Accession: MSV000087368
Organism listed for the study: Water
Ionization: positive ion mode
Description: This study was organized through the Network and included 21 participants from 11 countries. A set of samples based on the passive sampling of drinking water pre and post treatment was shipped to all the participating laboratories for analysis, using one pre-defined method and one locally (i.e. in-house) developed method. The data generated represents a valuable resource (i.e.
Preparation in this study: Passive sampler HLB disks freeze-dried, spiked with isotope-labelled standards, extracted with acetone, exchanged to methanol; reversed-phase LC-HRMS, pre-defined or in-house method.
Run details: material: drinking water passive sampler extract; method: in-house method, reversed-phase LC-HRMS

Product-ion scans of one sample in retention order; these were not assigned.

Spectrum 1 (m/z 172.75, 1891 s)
(55.053 : 60)
(62.929 : 168)
(64.927 : 82)
(77.036 : 61)
(91.052 : 209)
(98.960 : 62)
(105.068 : 236)
(115.052 : 149)
(116.061 : 60)
(117.068 : 92)
(119.085 : 129)
(126.967 : 58)
(127.052 : 64)
(128.060 : 652)
(129.068 : 284)
(130.075 : 92)
(131.084 : 151)
(141.069 : 139)
(142.074 : 167)
(143.083 : 1000)
(144.089 : 133)
(145.099 : 180)
(153.067 : 68)
(155.084 : 76)
(155.087 : 58)
(157.099 : 138)
(158.105 : 77)
(159.115 : 64)

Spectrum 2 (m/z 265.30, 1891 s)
(115.962 : 663)
(119.084 : 413)
(121.097 : 332)
(126.962 : 383)
(126.965 : 451)
(131.082 : 329)
(155.084 : 510)
(169.097 : 382)
(169.100 : 388)
(173.128 : 346)
(181.100 : 442)
(183.113 : 443)
(183.117 : 348)
(193.098 : 566)
(195.115 : 352)
(197.130 : 458)
(205.101 : 329)
(221.129 : 344)
(223.138 : 425)
(223.144 : 1000)
(225.162 : 348)
(239.178 : 503)
(249.164 : 727)
(249.168 : 562)
(256.292 : 317)
(256.299 : 562)
(257.223 : 525)
(257.230 : 359)

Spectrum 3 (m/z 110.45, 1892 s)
(57.934 : 1000)
(58.064 : 69)
(59.930 : 325)
(62.928 : 188)
(77.038 : 43)
(91.052 : 62)
(98.960 : 85)

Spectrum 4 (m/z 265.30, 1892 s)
(57.068 : 482)
(107.085 : 388)
(115.959 : 570)
(115.962 : 1000)
(117.957 : 584)
(145.099 : 481)
(155.082 : 390)
(159.115 : 385)
(169.099 : 422)
(181.100 : 435)
(183.117 : 388)
(193.098 : 412)
(193.102 : 438)
(197.132 : 396)
(201.163 : 448)
(202.867 : 478)
(223.142 : 599)
(223.146 : 658)
(225.160 : 495)
(239.174 : 414)
(249.159 : 756)
(249.164 : 617)
(249.168 : 406)
(256.296 : 550)
(256.299 : 550)
(257.219 : 519)
(257.223 : 456)
(257.228 : 432)

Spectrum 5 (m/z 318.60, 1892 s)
(55.054 : 50)
(57.068 : 55)
(57.070 : 57)
(60.077 : 120)
(60.080 : 97)
(80.020 : 66)
(80.023 : 69)
(153.067 : 50)
(215.026 : 53)
(239.128 : 50)
(245.791 : 54)
(254.869 : 53)
(312.360 : 1000)
(313.349 : 49)
(313.359 : 118)
(313.366 : 170)
(314.214 : 50)
(314.366 : 50)
(315.218 : 135)
(315.228 : 368)
(316.228 : 108)
(316.236 : 49)
(316.238 : 49)

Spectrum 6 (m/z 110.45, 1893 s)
(57.934 : 1000)
(58.064 : 99)
(59.072 : 53)
(59.930 : 385)
(62.928 : 223)
(64.926 : 47)
(77.037 : 56)
(83.936 : 42)
(91.052 : 80)
(98.961 : 92)

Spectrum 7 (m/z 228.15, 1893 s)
(55.053 : 450)
(57.067 : 369)
(67.053 : 350)
(77.037 : 415)
(79.052 : 438)
(81.067 : 428)
(91.054 : 444)
(93.070 : 351)
(105.069 : 583)
(119.085 : 547)
(129.066 : 391)
(131.082 : 452)
(143.083 : 1000)
(154.076 : 382)
(155.082 : 718)
(155.087 : 599)
(157.101 : 626)
(159.117 : 459)
(165.068 : 390)
(169.099 : 964)
(169.102 : 833)
(181.101 : 533)
(183.115 : 703)
(199.145 : 446)
(199.149 : 424)
(225.158 : 818)
(225.162 : 822)
(225.166 : 715)

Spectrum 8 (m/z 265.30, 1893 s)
(57.069 : 519)
(105.068 : 497)
(107.082 : 383)
(107.085 : 365)
(115.962 : 1000)
(117.959 : 452)
(119.087 : 409)
(131.085 : 422)
(133.097 : 367)
(155.085 : 374)
(157.101 : 382)
(159.117 : 482)
(161.131 : 459)
(173.131 : 460)
(187.144 : 482)
(201.161 : 481)
(202.865 : 479)
(202.869 : 407)
(207.119 : 363)
(223.144 : 369)
(223.148 : 433)
(239.180 : 381)
(249.157 : 447)
(249.164 : 562)
(249.168 : 411)
(256.294 : 674)
(256.301 : 586)
(257.225 : 680)

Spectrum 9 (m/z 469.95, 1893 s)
(325.178 : 319)
(326.179 : 59)
(350.711 : 46)
(351.711 : 68)
(352.707 : 111)
(366.679 : 60)
(368.685 : 75)
(447.301 : 1000)
(448.305 : 252)
(449.307 : 53)

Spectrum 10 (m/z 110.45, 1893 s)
(57.934 : 1000)
(58.064 : 92)
(59.072 : 49)
(59.930 : 399)
(62.928 : 222)
(64.927 : 46)
(65.039 : 44)
(77.037 : 42)
(83.936 : 41)
(91.052 : 70)
(98.961 : 72)

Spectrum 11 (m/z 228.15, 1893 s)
(55.053 : 791)
(57.068 : 429)
(77.037 : 586)
(79.052 : 586)
(81.068 : 459)
(91.054 : 597)
(93.070 : 537)
(95.084 : 411)
(105.069 : 725)
(109.099 : 388)
(115.962 : 700)
(119.084 : 637)
(128.057 : 380)
(129.066 : 681)
(133.099 : 493)
(143.083 : 820)
(145.101 : 438)
(147.117 : 399)
(155.083 : 646)
(157.099 : 439)
(157.102 : 399)
(159.117 : 541)
(169.099 : 1000)
(181.098 : 394)
(181.101 : 406)
(183.113 : 547)
(199.145 : 412)
(225.162 : 467)

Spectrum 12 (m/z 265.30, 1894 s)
(57.067 : 377)
(57.070 : 600)
(107.082 : 384)
(107.085 : 397)
(115.964 : 957)
(117.959 : 487)
(119.082 : 430)
(119.085 : 414)
(121.099 : 344)
(121.102 : 476)
(131.082 : 361)
(133.102 : 399)
(145.099 : 591)
(155.082 : 368)
(159.115 : 397)
(159.118 : 449)
(169.102 : 357)
(173.131 : 404)
(187.148 : 343)
(202.867 : 583)
(204.866 : 367)
(215.885 : 423)
(215.889 : 426)
(223.150 : 419)
(256.301 : 719)
(257.225 : 555)
(257.230 : 1000)
(257.234 : 347)
